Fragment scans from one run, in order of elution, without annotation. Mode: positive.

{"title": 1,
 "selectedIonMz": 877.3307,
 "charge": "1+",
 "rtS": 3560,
 "peak_mz": [860.8406, 860.0748, 859.1407, 821.6245, 819.5546, 817.7360, 805.9711, 804.7410, 776.8490, 765.6293, 757.7233, 692.5300, 671.4050, 605.7253, 603.6703, 578.6619, 577.6232, 576.7175, 575.7292, 568.2400, 545.4916, 227.2892],
 "I": [16, 37, 38, 100, 11, 10, 12, 10, 10, 8, 8, 10, 17, 23, 25, 48, 86, 9, 13, 8, 12, 8]}

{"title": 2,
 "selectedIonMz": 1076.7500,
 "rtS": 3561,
 "peak_mz": [1059.6300, 1059.0129, 1058.4050, 1045.5675, 1020.5428, 990.3070, 930.8798, 834.0027, 799.5637, 789.7751, 765.8706, 764.4746, 741.8398, 738.8751, 715.3158, 667.3617, 651.6978, 643.7229, 567.3755, 455.4355, 394.4066, 363.3768],
 "I": [100, 74, 58, 48, 56, 47, 65, 51, 83, 49, 98, 63, 43, 42, 51, 56, 55, 46, 60, 78, 59, 47]}

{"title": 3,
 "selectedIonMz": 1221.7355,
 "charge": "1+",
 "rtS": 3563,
 "peak_mz": [991.1923, 611.3706, 555.3070, 500.2413, 499.2451, 443.1790, 363.8923, 184.0922],
 "I": [1, 16, 69, 1, 100, 8, 1, 1]}

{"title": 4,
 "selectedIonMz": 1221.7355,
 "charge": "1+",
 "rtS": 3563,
 "peak_mz": [612.1061, 611.4070, 555.3628, 499.2928, 443.2042, 387.2191],
 "I": [4, 100, 34, 33, 3, 1]}

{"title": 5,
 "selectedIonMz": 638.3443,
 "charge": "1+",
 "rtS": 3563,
 "peak_mz": [582.2495, 526.1879, 525.1823, 499.2308, 450.1391, 449.1353, 393.0683, 369.1685, 313.1036, 311.0902, 260.9772, 255.0280, 197.0046, 189.1654, 181.0104, 148.1215, 147.1183, 100.0307, 99.0274],
 "I": [22, 6, 2, 2, 50, 100, 9, 8, 3, 5, 7, 4, 5, 5, 2, 4, 15, 2, 31]}

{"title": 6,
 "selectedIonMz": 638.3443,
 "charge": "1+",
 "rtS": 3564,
 "peak_mz": [621.4525, 620.7498, 619.7072, 583.3367, 582.3392, 581.3340, 526.2841, 525.2820, 451.2667, 450.1620, 449.1844, 431.1831, 394.1451, 393.1487, 371.1120, 370.3425, 369.2881, 367.2769, 337.1782, 313.0711, 279.1940, 223.0447],
 "I": [6, 4, 3, 3, 100, 26, 6, 5, 5, 18, 37, 3, 2, 3, 3, 2, 6, 2, 2, 4, 2, 2]}

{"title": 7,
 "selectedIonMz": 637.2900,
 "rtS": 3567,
 "peak_mz": [619.6251, 618.8176, 582.3750, 581.3061, 565.5846, 525.2272, 469.1151, 450.1850, 449.1987, 431.2146, 430.2105, 393.1093, 371.0751, 369.2024, 367.2932, 337.0625, 313.0756, 311.1381, 279.1629, 257.1209, 254.9565],
 "I": [3, 1, 2, 100, 1, 7, 1, 2, 51, 1, 1, 5, 5, 8, 1, 1, 3, 2, 1, 1, 1]}

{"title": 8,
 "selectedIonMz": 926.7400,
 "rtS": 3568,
 "peak_mz": [909.6772, 908.7806, 895.7271, 871.6494, 870.7407, 852.7865, 839.5806, 815.4696, 783.5564, 781.5642, 720.7812, 719.4576, 708.4799, 689.3687, 657.5173, 628.4594, 601.5367, 492.9036, 471.3829, 369.2145, 320.1852, 311.3422],
 "I": [14, 94, 35, 66, 20, 12, 75, 20, 64, 13, 14, 14, 20, 18, 16, 18, 18, 20, 12, 100, 19, 22]}

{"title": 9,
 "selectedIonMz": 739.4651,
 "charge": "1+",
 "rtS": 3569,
 "peak_mz": [722.4102, 721.6180, 720.9641, 683.6102, 679.4741, 613.4176, 612.3904, 611.3735, 603.4293, 598.5653, 597.5977, 534.5801, 523.5687, 458.3217, 426.0442, 378.3805, 350.2165, 311.2999, 303.3020, 293.0916, 211.0602, 184.0312],
 "I": [30, 14, 4, 5, 5, 5, 100, 38, 6, 20, 4, 4, 3, 20, 4, 3, 3, 4, 4, 5, 4, 4]}

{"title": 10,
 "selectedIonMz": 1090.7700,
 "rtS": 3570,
 "peak_mz": [1073.5686, 1072.9003, 1061.1382, 1059.7083, 1055.6331, 1027.0608, 1019.1681, 961.9496, 905.2610, 872.4669, 820.3925, 810.7419, 793.8745, 771.3688, 734.5463, 674.3687, 644.4214, 643.3550, 495.2738, 470.4127, 469.2531, 468.3359],
 "I": [10, 30, 7, 7, 15, 7, 9, 11, 7, 9, 13, 17, 8, 6, 8, 12, 100, 84, 11, 40, 19, 8]}

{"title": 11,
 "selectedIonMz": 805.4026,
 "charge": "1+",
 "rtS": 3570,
 "peak_mz": [195.0380, 185.0785, 184.0751, 152.9912, 134.9791, 125.0013, 116.9691],
 "I": [100, 5, 78, 2, 2, 5, 69]}

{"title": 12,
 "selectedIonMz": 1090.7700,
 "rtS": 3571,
 "peak_mz": [1090.7831, 1073.7100, 1072.8799, 1058.7472, 1052.5940, 1034.6757, 1032.8561, 988.8379, 903.6851, 827.0441, 818.1095, 815.0052, 811.6365, 760.5068, 698.5460, 674.4810, 656.4449, 644.2632, 643.3847, 618.4249, 470.4662, 469.3630],
 "I": [89, 10, 19, 12, 7, 13, 8, 10, 6, 7, 9, 7, 6, 9, 6, 23, 7, 100, 47, 10, 35, 45]}

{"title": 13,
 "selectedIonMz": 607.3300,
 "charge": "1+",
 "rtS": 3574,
 "peak_mz": [551.3890, 550.3989, 495.3584, 494.2676, 493.2798, 354.2737, 344.1177, 337.2437, 336.2266, 335.2173, 298.1474, 297.1533, 281.1319, 280.1251, 279.1162, 273.2636, 272.2548, 271.2646, 242.0761, 241.0719, 224.0312, 223.0727],
 "I": [100, 39, 21, 33, 9, 8, 7, 23, 36, 21, 16, 13, 11, 37, 38, 9, 14, 10, 10, 13, 7, 8]}

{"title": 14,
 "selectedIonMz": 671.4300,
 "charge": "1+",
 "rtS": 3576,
 "peak_mz": [654.5607, 653.5841, 652.5005, 639.4943, 634.6518, 626.4755, 615.4808, 613.4993, 612.3980, 611.4622, 607.5573, 594.1416, 593.4966, 580.6069, 461.2937, 446.3383, 371.1952, 356.0763, 355.0609, 312.3098, 311.3782, 184.0700],
 "I": [45, 24, 12, 2, 3, 4, 8, 7, 100, 14, 2, 23, 3, 3, 3, 3, 4, 8, 9, 7, 10, 4]}

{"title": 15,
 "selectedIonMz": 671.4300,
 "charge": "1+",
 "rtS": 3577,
 "peak_mz": [655.5032, 654.5704, 653.7578, 652.7689, 643.3931, 625.5494, 615.4410, 613.3040, 612.4619, 611.7693, 593.9438, 556.4060, 415.4633, 372.3509, 360.8106, 359.2157, 356.1016, 355.1590, 351.4233, 311.3349, 295.2921, 282.2680],
 "I": [5, 64, 57, 13, 6, 7, 10, 13, 100, 23, 26, 4, 5, 7, 4, 5, 12, 17, 4, 11, 5, 7]}

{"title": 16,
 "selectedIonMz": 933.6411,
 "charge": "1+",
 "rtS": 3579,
 "peak_mz": [933.6361, 925.5854, 916.9590, 915.7362, 898.6576, 890.9401, 886.8690, 878.7883, 877.6940, 802.4725, 797.7393, 690.9288, 673.7267, 661.6630, 659.4332, 647.5637, 621.8222, 609.5398, 582.4630, 581.0797, 566.4557, 529.5393],
 "I": [100, 5, 3, 19, 5, 3, 4, 4, 39, 4, 5, 4, 10, 5, 7, 5, 5, 5, 4, 4, 3, 3]}

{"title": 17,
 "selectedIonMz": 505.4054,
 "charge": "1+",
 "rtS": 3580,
 "peak_mz": [494.2062, 489.2913, 488.5576, 487.4833, 470.4800, 461.4621, 459.4072, 447.5193, 433.4911, 421.6852, 390.6975, 389.3452, 385.6879, 361.2790, 305.2952, 282.3271, 281.2863, 254.2576, 249.2892, 235.1028, 148.1688, 140.0981],
 "I": [7, 2, 35, 100, 9, 3, 7, 2, 16, 3, 3, 6, 3, 4, 3, 5, 11, 3, 4, 5, 3, 3]}

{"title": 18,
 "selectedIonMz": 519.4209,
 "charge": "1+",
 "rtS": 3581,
 "peak_mz": [502.4962, 501.5462, 491.7214, 483.4711, 476.0750, 473.5091, 463.4983, 461.5188, 449.4933, 445.5017, 409.3887, 393.3910, 391.2983, 319.2812, 311.2571, 293.3655, 282.0716, 281.3320, 263.2273, 255.2420, 253.1663, 237.0854],
 "I": [10, 100, 4, 7, 17, 6, 7, 3, 3, 2, 3, 6, 3, 3, 3, 3, 3, 17, 3, 7, 4, 3]}

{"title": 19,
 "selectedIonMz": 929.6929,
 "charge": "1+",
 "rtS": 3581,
 "peak_mz": [841.4113, 804.0956, 785.3497, 620.1293, 618.7000, 612.5892, 611.2322, 599.1135, 556.0001, 473.2456, 436.0914, 385.3109, 371.1928, 370.1912, 369.1888, 316.7230, 314.1168, 201.0921, 181.0290, 178.1441, 173.2244, 173.0978],
 "I": [56, 17, 44, 16, 18, 22, 20, 17, 19, 19, 17, 17, 35, 90, 100, 16, 18, 32, 25, 16, 22, 34]}

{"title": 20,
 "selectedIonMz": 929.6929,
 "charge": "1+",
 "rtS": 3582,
 "peak_mz": [912.8448, 911.9374, 897.5988, 873.6246, 872.6539, 869.6920, 841.5538, 840.5455, 785.5356, 784.5697, 729.4081, 723.4150, 702.5734, 639.4781, 638.4044, 483.5080, 469.4037, 371.2618, 370.3052, 369.2326, 339.3666, 314.1114],
 "I": [22, 18, 40, 87, 15, 15, 100, 31, 57, 21, 17, 37, 16, 23, 17, 38, 56, 18, 39, 77, 11, 11]}

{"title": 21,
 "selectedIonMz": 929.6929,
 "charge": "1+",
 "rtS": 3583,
 "peak_mz": [912.7527, 911.6622, 897.5818, 873.5028, 841.4341, 840.4790, 839.5295, 814.1031, 785.4572, 784.4841, 723.5819, 694.6055, 691.5028, 638.4458, 637.4142, 483.4425, 469.4100, 371.3243, 370.2362, 369.2886, 313.1054, 307.3589],
 "I": [11, 17, 30, 71, 100, 29, 8, 10, 45, 15, 20, 12, 13, 15, 11, 25, 43, 15, 50, 19, 11, 14]}

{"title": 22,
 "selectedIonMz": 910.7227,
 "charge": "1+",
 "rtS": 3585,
 "peak_mz": [893.8334, 892.8383, 868.4679, 866.3729, 855.5306, 854.7041, 852.6680, 850.3810, 791.7888, 732.9434, 693.6721, 609.6219, 578.4460, 513.7400, 283.2864, 219.1475],
 "I": [22, 78, 27, 69, 41, 45, 41, 100, 30, 23, 39, 94, 63, 51, 45, 19]}

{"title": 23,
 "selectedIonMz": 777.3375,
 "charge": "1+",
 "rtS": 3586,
 "peak_mz": [761.9077, 761.2778, 760.3492, 759.2109, 750.6213, 744.4849, 721.4733, 718.9379, 665.6238, 664.8778, 652.6561, 571.3146, 520.6257, 477.4596, 391.4475, 390.3149, 388.3912, 387.4340, 353.4345, 350.3521, 313.0532, 221.2548],
 "I": [3, 4, 100, 82, 3, 2, 5, 5, 2, 5, 2, 2, 3, 3, 10, 5, 4, 4, 2, 2, 4, 2]}

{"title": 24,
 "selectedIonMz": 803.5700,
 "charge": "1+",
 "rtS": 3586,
 "peak_mz": [801.2477, 768.4858, 719.0087, 576.7732, 347.0080, 329.9807, 294.7691, 221.1842, 220.1795, 219.1766, 184.0746, 101.0310],
 "I": [7, 6, 6, 7, 6, 7, 5, 15, 65, 100, 17, 6]}

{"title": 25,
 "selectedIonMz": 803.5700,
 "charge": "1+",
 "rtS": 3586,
 "peak_mz": [786.5028, 785.7067, 784.4988, 783.5519, 768.4828, 750.4771, 747.4602, 730.3883, 729.4194, 726.0436, 674.5188, 618.4501, 562.3625, 561.2712, 506.2820, 504.3793, 221.1100, 220.1011, 219.1268, 205.0774, 204.1224, 203.1408],
 "I": [57, 13, 5, 2, 2, 2, 2, 12, 3, 2, 2, 2, 3, 5, 2, 2, 20, 84, 100, 3, 6, 4]}

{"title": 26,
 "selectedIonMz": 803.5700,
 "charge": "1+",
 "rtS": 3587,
 "peak_mz": [786.6851, 785.8905, 784.5194, 768.5415, 730.5530, 729.7264, 729.1130, 620.5068, 618.5751, 617.8237, 616.8901, 562.2216, 561.1903, 559.7360, 505.3429, 451.1333, 221.1319, 220.1277, 219.1259, 204.2141, 203.1825, 184.0592],
 "I": [40, 28, 2, 2, 10, 4, 1, 1, 3, 2, 2, 2, 4, 2, 2, 1, 16, 74, 100, 4, 8, 1]}

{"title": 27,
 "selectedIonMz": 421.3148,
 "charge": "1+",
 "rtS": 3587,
 "peak_mz": [404.4874, 403.4215, 402.3275, 386.4590, 371.4471, 366.3764, 365.3054, 323.3569, 309.3545, 295.3159, 294.3527, 283.2209, 275.3452, 221.2163, 163.1943, 157.1476, 156.1314, 151.1862, 135.1337, 111.0745, 109.1182, 95.1095],
 "I": [25, 98, 11, 5, 5, 6, 100, 3, 6, 5, 7, 3, 3, 3, 3, 10, 29, 3, 3, 7, 3, 5]}

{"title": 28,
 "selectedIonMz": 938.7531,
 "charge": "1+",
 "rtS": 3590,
 "peak_mz": [921.8260, 920.7617, 906.8052, 893.8575, 893.2195, 888.7301, 882.7008, 881.6440, 880.8035, 826.6516, 824.7664, 792.4839, 784.7200, 764.7733, 720.5376, 662.5447, 603.6527, 576.3994, 521.5399, 502.4193, 492.7026, 399.7860],
 "I": [12, 20, 9, 21, 14, 8, 65, 12, 9, 10, 6, 17, 8, 8, 100, 8, 22, 10, 7, 13, 7, 16]}

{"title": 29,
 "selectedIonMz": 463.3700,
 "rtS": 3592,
 "peak_mz": [446.1576, 445.4439, 427.5052, 391.4570, 351.1540, 323.2971, 322.3098, 309.1654, 308.2833, 305.2383, 304.2191, 303.1566, 295.2449, 291.1584, 290.1400, 289.1683, 156.2013, 155.0967, 142.1576, 141.1009, 100.1327, 85.1192],
 "I": [57, 100, 12, 13, 34, 10, 12, 15, 9, 42, 35, 15, 11, 38, 38, 17, 19, 22, 15, 25, 10, 16]}

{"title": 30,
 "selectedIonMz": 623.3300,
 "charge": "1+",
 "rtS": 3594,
 "peak_mz": [623.3253, 511.1971, 434.1616, 433.1588, 417.1631, 387.1526, 371.2020, 361.1003, 353.1911, 331.0894, 323.1802, 305.0368, 267.1171, 229.0047, 215.0853, 211.0539, 210.9938, 165.0329, 159.0222, 147.1183, 147.0221, 117.0112],
 "I": [39, 6, 12, 7, 90, 24, 12, 51, 29, 13, 14, 5, 4, 7, 14, 9, 4, 18, 9, 5, 13, 100]}

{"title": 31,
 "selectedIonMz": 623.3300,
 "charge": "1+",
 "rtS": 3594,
 "peak_mz": [567.3234, 566.3302, 511.2348, 510.2722, 434.1919, 418.1427, 417.1641, 387.1877, 361.1011, 353.2364],
 "I": [7, 3, 2, 1, 2, 2, 100, 2, 16, 1]}

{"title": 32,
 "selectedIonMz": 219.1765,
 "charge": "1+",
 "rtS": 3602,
 "peak_mz": [216.2002, 203.1772, 201.2379, 191.1461, 175.0203, 173.1659, 153.1781, 149.1610, 142.0130, 140.9699, 137.1812, 135.0192, 122.0664, 109.1190, 104.9980],
 "I": [10, 100, 26, 16, 13, 4, 5, 29, 4, 63, 9, 15, 4, 7, 8]}

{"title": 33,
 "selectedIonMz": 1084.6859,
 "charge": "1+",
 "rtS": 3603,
 "peak_mz": [1068.6749, 1067.7899, 1066.8087, 1028.6061, 1011.5259, 972.5294, 966.2584, 955.0151, 926.8790, 916.5338, 885.2188, 854.7072, 678.2881, 631.6458, 627.5004, 555.6055, 474.4388, 446.5107, 445.8603, 434.2676, 421.4403, 311.2849],
 "I": [9, 89, 21, 100, 25, 7, 4, 5, 6, 9, 6, 6, 7, 5, 6, 5, 4, 5, 4, 5, 5, 7]}

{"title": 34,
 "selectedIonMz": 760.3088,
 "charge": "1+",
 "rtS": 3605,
 "peak_mz": [760.3095, 508.0251, 314.3085, 184.0753, 118.0875, 104.0717],
 "I": [100, 4, 90, 20, 1, 1]}

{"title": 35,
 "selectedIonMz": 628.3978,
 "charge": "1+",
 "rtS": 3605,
 "peak_mz": [611.5432, 610.6651, 609.6604, 593.6641, 587.0746, 581.5306, 572.3281, 571.4267, 516.3444, 515.6014, 504.5164, 451.6803, 389.2200, 342.3781, 341.3116, 339.3011, 326.2128, 325.3623, 270.1969, 269.2200, 217.2045, 191.0637],
 "I": [39, 29, 4, 15, 4, 8, 22, 11, 13, 6, 4, 4, 6, 44, 100, 5, 5, 5, 6, 14, 7, 4]}

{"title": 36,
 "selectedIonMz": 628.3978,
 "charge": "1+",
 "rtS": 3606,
 "peak_mz": [615.2270, 611.6448, 610.5077, 600.5303, 593.6271, 572.4814, 571.5143, 565.6165, 551.6166, 510.3492, 481.5861, 397.4585, 344.4090, 342.4177, 341.4049, 304.2008, 297.3042, 261.1443, 243.0727, 229.2751, 203.1258, 198.0900],
 "I": [6, 52, 34, 6, 38, 23, 8, 9, 7, 7, 6, 9, 10, 100, 91, 5, 6, 6, 6, 6, 6, 6]}

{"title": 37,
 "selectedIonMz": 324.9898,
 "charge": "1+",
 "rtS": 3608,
 "peak_mz": [290.2712, 269.2436, 268.0887, 265.2780, 255.2742, 253.2900, 241.2952, 227.2485, 221.2667, 217.2057, 213.2703, 209.1378, 205.1960, 190.7836, 179.1668, 167.1192, 153.1817, 141.1621, 128.0835, 111.1316, 69.1022],
 "I": [34, 100, 5, 7, 9, 56, 8, 14, 11, 7, 24, 38, 62, 32, 14, 22, 9, 23, 13, 70, 10]}

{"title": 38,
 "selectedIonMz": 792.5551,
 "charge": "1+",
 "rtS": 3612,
 "peak_mz": [765.0131, 750.2660, 651.5404, 599.2807, 500.2287, 499.2344, 472.8760, 432.2834, 344.1408, 333.0861, 264.2709, 263.0768, 239.8299, 236.0881, 211.8707, 184.0750, 182.1921, 151.1289, 147.9671, 135.1199, 93.0712],
 "I": [3, 3, 34, 2, 3, 4, 3, 2, 2, 2, 22, 2, 3, 2, 2, 100, 94, 2, 2, 2, 3]}

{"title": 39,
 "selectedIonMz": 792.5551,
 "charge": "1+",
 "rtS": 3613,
 "peak_mz": [775.7374, 774.7922, 773.9825, 757.8173, 736.5854, 704.5809, 651.5840, 630.8390, 614.8137, 612.7786, 611.5197, 607.6924, 586.3939, 535.5330, 521.5800, 360.3143, 264.2441, 184.0166, 182.1360],
 "I": [3, 5, 3, 1, 3, 1, 100, 3, 1, 8, 2, 3, 2, 1, 4, 1, 3, 6, 81]}

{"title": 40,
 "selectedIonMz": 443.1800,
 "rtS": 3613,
 "peak_mz": [443.1826, 388.1230, 387.1196, 367.1509, 311.0873],
 "I": [100, 15, 65, 3, 4]}

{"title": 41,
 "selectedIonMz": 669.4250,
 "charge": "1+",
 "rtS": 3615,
 "peak_mz": [654.3636, 652.4197, 651.7184, 650.9194, 640.5065, 639.4329, 613.4241, 612.6926, 611.4506, 597.1989, 557.9370, 515.3970, 507.8398, 466.5470, 396.3879, 385.2090, 352.2499, 343.2975, 340.0897, 295.3686, 212.1245, 173.1922],
 "I": [15, 63, 59, 5, 20, 7, 10, 12, 100, 6, 13, 18, 5, 8, 6, 6, 10, 7, 31, 70, 5, 5]}

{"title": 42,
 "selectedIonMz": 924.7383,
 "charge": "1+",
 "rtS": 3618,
 "peak_mz": [908.4307, 907.8121, 906.7463, 894.4640, 879.4628, 868.7986, 824.3325, 809.6206, 768.4796, 715.8730, 714.6165, 706.5233, 679.5328, 678.4203, 636.6178, 619.2070, 600.6631, 599.5980, 529.5479, 446.2276, 356.3403, 309.2756],
 "I": [27, 42, 100, 26, 99, 43, 22, 21, 29, 22, 58, 94, 25, 30, 35, 23, 48, 37, 25, 22, 20, 29]}

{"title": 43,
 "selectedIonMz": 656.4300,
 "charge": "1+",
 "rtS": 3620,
 "peak_mz": [611.3705, 555.3074, 499.2448, 443.1812],
 "I": [15, 66, 100, 5]}

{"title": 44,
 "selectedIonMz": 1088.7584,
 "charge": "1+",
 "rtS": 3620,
 "peak_mz": [1080.2177, 1071.7395, 1070.7653, 1053.6825, 1045.9921, 1031.5232, 1024.7251, 930.6006, 904.7709, 835.4003, 828.7039, 815.8126, 795.3070, 782.6284, 748.3630, 720.8730, 634.6195, 618.2111, 537.6790, 461.2606, 460.1345, 324.3369],
 "I": [41, 92, 100, 46, 55, 47, 69, 41, 95, 39, 40, 74, 56, 70, 87, 46, 41, 50, 40, 56, 39, 65]}

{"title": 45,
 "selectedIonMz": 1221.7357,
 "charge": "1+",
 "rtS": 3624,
 "peak_mz": [612.0604, 611.4008, 556.3026, 555.3320, 499.2896, 443.2050],
 "I": [4, 100, 2, 31, 32, 3]}

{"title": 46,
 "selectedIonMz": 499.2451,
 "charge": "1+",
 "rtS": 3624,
 "peak_mz": [499.2457, 444.1858, 443.1823, 388.1227, 387.1193, 368.1534, 367.1505, 311.0869],
 "I": [100, 23, 94, 6, 32, 2, 8, 2]}

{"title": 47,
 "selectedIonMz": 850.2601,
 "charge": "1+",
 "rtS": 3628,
 "peak_mz": [676.3550, 668.7351, 523.2956, 443.1664, 429.0940, 390.0477, 387.0988, 359.0337, 355.0734, 354.9399, 317.8700, 299.0654, 289.9805, 285.0127, 281.0559, 268.8393, 225.0444, 223.0659, 220.8881, 184.0749, 149.0450, 147.9697],
 "I": [6, 6, 7, 7, 11, 6, 10, 38, 100, 6, 7, 28, 6, 28, 11, 6, 9, 12, 6, 37, 11, 6]}

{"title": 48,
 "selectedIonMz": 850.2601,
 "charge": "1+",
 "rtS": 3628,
 "peak_mz": [833.7426, 832.7194, 831.6470, 815.1837, 813.8649, 643.6136, 579.5356, 578.6332, 577.6962, 576.9639, 551.6084, 549.5303, 519.2068, 503.2126, 445.1386, 429.1908, 371.0813, 355.0775, 341.0543, 297.1252, 281.0098, 267.0566],
 "I": [4, 10, 4, 100, 10, 4, 6, 5, 7, 24, 8, 5, 9, 26, 29, 23, 31, 88, 11, 4, 18, 8]}

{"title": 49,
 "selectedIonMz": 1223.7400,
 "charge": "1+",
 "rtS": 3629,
 "peak_mz": [614.3400, 613.3782, 612.4122, 611.4070, 557.3444, 556.3470, 555.3203, 501.3027, 500.2853, 499.2940, 445.2981, 444.3240, 443.2397],
 "I": [2, 54, 100, 48, 12, 28, 16, 10, 27, 25, 1, 3, 2]}

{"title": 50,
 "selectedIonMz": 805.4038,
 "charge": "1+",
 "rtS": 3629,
 "peak_mz": [789.9005, 788.9004, 195.0382, 184.0752, 152.9908, 134.9799, 116.9692],
 "I": [3, 3, 100, 11, 1, 2, 33]}

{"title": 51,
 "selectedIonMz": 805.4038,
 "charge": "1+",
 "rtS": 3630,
 "peak_mz": [790.1630, 788.8800, 787.7429, 787.0239, 770.6625, 756.4272, 749.5403, 748.7487, 745.7683, 744.7635, 732.6897, 611.5760, 599.3334, 588.6306, 195.8482, 195.0104, 184.0852],
 "I": [3, 3, 7, 4, 1, 2, 6, 1, 2, 1, 1, 5, 4, 1, 1, 100, 9]}

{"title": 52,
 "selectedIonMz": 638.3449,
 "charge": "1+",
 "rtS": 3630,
 "peak_mz": [582.2512, 581.2434, 526.1877, 525.1854, 470.1252, 469.1229, 450.1383, 449.1351, 443.1643, 394.0945, 393.0925, 369.1678, 338.0306, 337.0268, 283.2678, 260.9780, 239.0486, 197.0052, 189.1645, 148.1217, 147.1183, 99.0274],
 "I": [100, 10, 53, 23, 10, 5, 43, 73, 5, 35, 44, 5, 20, 44, 5, 14, 6, 6, 7, 11, 34, 38]}

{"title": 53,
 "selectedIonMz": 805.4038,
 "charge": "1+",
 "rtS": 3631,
 "peak_mz": [789.8553, 788.7521, 787.5833, 786.6270, 749.4874, 746.6340, 745.5631, 664.6498, 611.5270, 599.4793, 588.3024, 521.4526, 389.4202, 194.9531, 184.0113],
 "I": [2, 5, 8, 4, 7, 1, 1, 1, 3, 7, 1, 1, 1, 100, 7]}

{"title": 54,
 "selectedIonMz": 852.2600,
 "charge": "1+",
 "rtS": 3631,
 "peak_mz": [834.7462, 833.7856, 817.2013, 815.9015, 579.4178, 578.4514, 577.4099, 551.6758, 521.2930, 505.1670, 447.2003, 446.2467, 431.2094, 429.1458, 373.1467, 371.1780, 357.0830, 356.2059, 355.0710, 307.3822, 283.1892, 281.0933],
 "I": [13, 12, 100, 11, 19, 23, 12, 10, 7, 12, 7, 9, 12, 10, 10, 8, 40, 24, 39, 8, 18, 6]}

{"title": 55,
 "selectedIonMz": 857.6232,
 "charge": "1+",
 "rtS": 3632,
 "peak_mz": [852.6142, 620.0205, 610.6007, 576.0297, 499.2275, 488.2891, 486.2441, 470.8604, 400.9213, 311.2968, 298.2759, 291.0498, 275.2399, 244.2976, 219.1764, 195.0381, 185.0798, 184.0753, 179.9120, 116.9693, 107.9559],
 "I": [4, 8, 5, 45, 6, 4, 3, 4, 4, 10, 4, 4, 50, 3, 88, 100, 5, 32, 3, 35, 4]}

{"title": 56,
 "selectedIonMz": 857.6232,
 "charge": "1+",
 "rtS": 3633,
 "peak_mz": [840.7743, 839.8903, 838.8436, 822.8911, 802.4709, 801.6431, 788.2817, 784.4127, 774.3679, 760.3969, 746.2301, 732.2393, 718.2943, 634.1446, 620.1582, 576.0574, 518.3556, 275.2560, 219.1791, 203.1211, 195.0973, 191.1439],
 "I": [15, 12, 5, 2, 4, 7, 4, 11, 4, 3, 7, 4, 3, 2, 18, 3, 2, 51, 100, 6, 6, 3]}

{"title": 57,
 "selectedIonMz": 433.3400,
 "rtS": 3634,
 "peak_mz": [416.4384, 415.4090, 414.3851, 398.3741, 397.4256, 377.1410, 349.3827, 345.0174, 344.1304, 343.0660, 322.9488, 320.8542, 307.3120, 293.1686, 289.1648, 279.2119, 275.0901, 245.0569, 171.1698, 148.9950, 141.0824, 127.1014],
 "I": [32, 57, 5, 5, 10, 41, 9, 11, 6, 7, 24, 31, 34, 36, 100, 6, 93, 6, 7, 31, 56, 64]}

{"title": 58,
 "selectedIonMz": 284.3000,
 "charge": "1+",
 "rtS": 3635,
 "peak_mz": [267.2238, 266.2699, 249.2388, 247.1883, 228.2292, 214.2207, 213.1923, 212.2299, 200.2444, 186.2358, 185.1873, 182.2369, 172.1925, 165.1841, 156.1598, 152.0591, 151.1757, 150.0748, 142.1558, 139.0914, 111.9936, 111.1195],
 "I": [100, 64, 57, 9, 4, 4, 2, 2, 2, 5, 4, 2, 5, 4, 4, 3, 3, 3, 3, 2, 3, 2]}

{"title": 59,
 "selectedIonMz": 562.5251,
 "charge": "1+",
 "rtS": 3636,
 "peak_mz": [545.5325, 544.5110, 527.6135, 506.2935, 298.2462, 281.1868, 280.2367, 278.3251, 263.1995, 261.2062, 245.2007, 189.1932, 184.2142, 179.1312, 175.1846, 165.1104, 163.1553, 161.1678, 151.0859, 149.0934, 147.0731, 135.0692],
 "I": [8, 7, 4, 3, 21, 4, 100, 3, 47, 2, 30, 2, 1, 2, 2, 3, 2, 2, 2, 2, 2, 2]}

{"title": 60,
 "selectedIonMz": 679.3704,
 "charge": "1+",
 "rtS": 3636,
 "peak_mz": [625.6225, 605.3804, 549.3165, 499.2286, 495.2817, 493.2583, 473.9055, 442.5243, 368.1988, 185.0791, 184.0751, 125.0010],
 "I": [5, 15, 38, 7, 6, 22, 4, 4, 4, 13, 100, 6]}

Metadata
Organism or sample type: Mus musculus
Instrument: LTQ Orbitrap Velos
Preparation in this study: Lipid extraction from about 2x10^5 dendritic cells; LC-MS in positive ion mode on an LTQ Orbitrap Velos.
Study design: Lipidomics of mouse dendritic cells infected with wild-type West Nile virus (NY strain), compared with mock-inoculated and untreated cells. Cells were sampled over a time course from 0 to 24 hours with two biological replicates per condition.
Run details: method: lipidomics, positive mode, LTQ Orbitrap Velos; time: 0 h; treatment: untreated; material: dendritic cells
Data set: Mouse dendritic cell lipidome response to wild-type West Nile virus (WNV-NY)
